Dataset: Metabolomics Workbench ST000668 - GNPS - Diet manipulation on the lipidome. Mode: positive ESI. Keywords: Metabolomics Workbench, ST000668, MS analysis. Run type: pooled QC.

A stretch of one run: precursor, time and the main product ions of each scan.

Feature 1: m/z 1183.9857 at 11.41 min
1183.9902 : 73
1147.9185 : 100
979.8046 : 20
703.5589 : 9
701.5439 : 7
685.5500 : 2
631.4651 : 6
468.3541 : 5
445.3663 : 18
429.3717 : 36

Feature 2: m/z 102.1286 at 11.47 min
102.1284 : 100
74.0984 : 1
60.0833 : 30
60.0469 : 34
58.0679 : 3
57.0720 : 1

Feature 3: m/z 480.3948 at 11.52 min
480.3934 : 44
436.3708 : 8
436.3401 : 52
419.3553 : 4
419.3149 : 6
391.2789 : 49
348.0297 : 4
335.0411 : 4
299.0616 : 3
287.9036 : 4
279.1591 : 17
265.9475 : 3
263.9495 : 8
263.1751 : 3
209.0840 : 9
191.0699 : 12
167.0330 : 12
149.0234 : 68
90.1169 : 4
89.1157 : 34
88.1128 : 100

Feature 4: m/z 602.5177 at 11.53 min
602.5158 : 67
480.3879 : 100
480.3346 : 10
480.2730 : 10
480.1585 : 3
463.3864 : 4
463.3560 : 4
445.3723 : 6
445.3518 : 4
436.3380 : 54
436.3036 : 7
419.3337 : 4
391.2799 : 48
376.0612 : 3
307.9818 : 5
297.0755 : 2
279.1737 : 3
279.1566 : 5
212.1139 : 16
209.0784 : 12
191.0724 : 10
167.0309 : 10
149.0245 : 20
88.1128 : 37

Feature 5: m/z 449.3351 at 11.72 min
449.3396 : 82
368.3421 : 2
59.0624 : 100

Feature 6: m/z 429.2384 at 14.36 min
429.2373 : 100
383.3288 : 28
371.1632 : 2
337.2043 : 1
165.0903 : 11
149.0978 : 1
128.9545 : 1
102.1286 : 1
88.1123 : 2
59.0645 : 1

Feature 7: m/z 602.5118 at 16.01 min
602.5141 : 100
483.3701 : 4
455.3346 : 1
441.3164 : 6
413.2638 : 8
212.1167 : 34
88.1131 : 23

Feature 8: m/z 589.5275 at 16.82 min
589.5258 : 100
470.3453 : 19
413.2640 : 4
59.0627 : 97
